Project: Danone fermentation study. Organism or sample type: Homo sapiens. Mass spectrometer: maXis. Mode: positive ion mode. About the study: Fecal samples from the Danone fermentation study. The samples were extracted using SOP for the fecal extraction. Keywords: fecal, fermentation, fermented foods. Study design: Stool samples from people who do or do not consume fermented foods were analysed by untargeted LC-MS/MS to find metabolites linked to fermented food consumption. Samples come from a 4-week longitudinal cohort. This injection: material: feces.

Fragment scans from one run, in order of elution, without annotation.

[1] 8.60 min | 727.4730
mz,intensity
87.0446,7
117.0900,1
158.9642,1
200.1265,1
203.1228,1
226.9546,2
229.1506,2
253.1399,1
255.1609,1
258.1589,1
261.1713,1
316.1978,1
320.8727,1
388.8555,1
417.2483,1
592.8272,1
645.3818,1
648.4382,1
685.4307,1
704.4680,4
704.9755,1
705.4727,1
724.4938,1
725.0008,10
725.4979,12
725.8500,1
727.4734,100

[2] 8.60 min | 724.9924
mz,intensity
87.0440,100
184.8934,81
216.9223,99
226.9483,66
227.1258,57
229.1414,36
316.2019,49
337.0972,39
590.8043,35
595.9412,34
662.2162,44
668.9103,43
675.9540,47
685.4335,63
703.1949,42
704.4753,39
704.9889,48
705.4523,74
709.8339,36
713.9133,46
717.6121,34
721.2806,34
722.9974,37
723.1635,33

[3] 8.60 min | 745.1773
mz,intensity
90.9761,4
133.0856,4
175.1381,5
186.1241,6
252.8746,4
273.1832,4
314.1801,4
336.9212,4
344.9042,4
362.9297,4
429.3002,4
438.2794,4
467.3207,6
496.3349,5
516.8521,4
525.3515,5
563.3864,7
641.4556,4
718.9913,4
720.4939,5
731.0878,6
741.4677,6
741.8464,4
742.5054,19
743.2025,10
743.5065,8
743.5347,8
745.1757,100

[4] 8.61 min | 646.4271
mz,intensity
157.1206,2
186.1133,2
206.1418,4
216.9222,3
218.9233,3
235.1581,4
236.1572,3
252.8762,3
255.1600,2
264.1789,2
337.1066,19
354.8940,3
378.8281,2
441.3201,3
458.7600,2
496.3295,2
584.0617,3
605.7288,3
611.9100,2
619.0774,2
623.9285,4
643.4427,3
643.5884,2
643.6241,2
643.9471,12
644.4454,7
644.9098,3
646.4290,100

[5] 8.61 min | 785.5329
mz,intensity
115.0736,4
117.0918,5
158.9636,5
175.1329,5
184.8861,6
186.1273,6
226.9527,9
233.1740,8
271.1495,4
273.1903,8
332.2079,4
365.1412,10
371.2401,5
389.2460,4
447.2990,4
485.6982,3
563.3744,8
564.3877,4
679.4534,6
680.4669,5
719.0812,4
776.0578,3
782.5157,3
782.8847,4
783.0590,4
783.1310,5
783.5425,7
785.5343,100

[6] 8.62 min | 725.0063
mz,intensity
87.0439,40
133.9694,14
158.9581,16
162.9968,17
184.8884,53
192.9230,15
203.1285,20
216.9248,20
226.1156,16
242.8485,19
252.8797,43
258.1654,26
311.1906,15
320.8588,17
379.8397,16
404.9122,24
414.7811,15
591.3702,24
675.9760,15
685.4292,16
704.4033,20
704.4677,44
704.9201,25
704.9714,48
705.4413,15
706.4854,23
722.5106,33
724.9984,100

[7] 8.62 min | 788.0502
mz,intensity
785.5340,18
786.0350,18
786.4611,4
786.5403,100
788.0471,13

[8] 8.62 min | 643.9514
mz,intensity
99.0794,12
108.0864,16
125.9752,12
157.1228,20
188.1059,21
200.9587,13
235.1577,13
237.1541,14
311.1816,13
328.1522,15
334.2036,14
369.2395,14
413.2765,14
531.3433,17
562.2336,14
575.7546,13
586.0530,14
589.1961,18
596.8917,13
599.6313,16
611.4048,17
639.2589,14
640.4058,100
640.9004,47
641.3387,16
641.4263,54
641.9211,24
643.9576,45

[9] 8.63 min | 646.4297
mz,intensity
87.0451,2
88.0488,2
99.0790,2
157.1221,4
158.9608,3
216.9164,2
226.9508,4
233.1811,3
320.8652,2
337.1046,12
362.9241,2
412.9384,2
430.9055,2
494.3033,2
509.4065,2
578.7324,2
602.4072,2
611.3758,2
611.4396,3
625.4332,4
631.3823,2
643.4806,2
643.7540,2
643.7886,2
643.9487,12
644.4502,3
644.7698,2
646.4286,100

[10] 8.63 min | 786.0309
mz,intensity
158.9579,3
226.9491,13
244.8392,7
252.8636,3
273.1870,5
365.1320,9
366.1323,4
379.9102,5
389.2536,4
390.2758,4
445.2778,5
524.7078,4
563.3792,5
582.6449,4
621.4205,5
662.4636,4
677.4567,4
679.4599,6
707.1643,4
719.5094,4
745.5396,4
766.0048,5
768.2117,4
775.5519,4
783.0486,9
783.5566,6
784.0630,24
786.0365,100

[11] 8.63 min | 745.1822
mz,intensity
117.0888,9
159.1356,4
184.8916,8
226.8789,5
226.9571,10
296.8965,6
305.8719,5
311.2026,4
363.9118,5
365.1302,4
380.2503,5
383.2607,4
472.9009,5
496.3354,9
505.3380,5
563.3738,4
621.4363,5
679.4725,5
737.5225,5
740.2697,5
741.4891,7
742.0060,12
742.5012,18
743.0002,9
743.5105,15
745.1773,100

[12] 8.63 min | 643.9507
mz,intensity
99.0811,16
157.1216,67
184.8899,38
226.9546,40
235.1643,36
235.2903,13
242.8238,16
252.8751,15
253.8752,14
274.9732,17
300.8886,14
365.1541,15
369.8732,13
372.9474,14
388.8687,16
394.2389,16
437.8836,18
601.3912,14
617.4099,18
620.4135,16
623.3962,15
624.4430,14
640.4093,77
640.9020,100
641.0074,13
641.4321,34
641.9285,46
643.9525,27
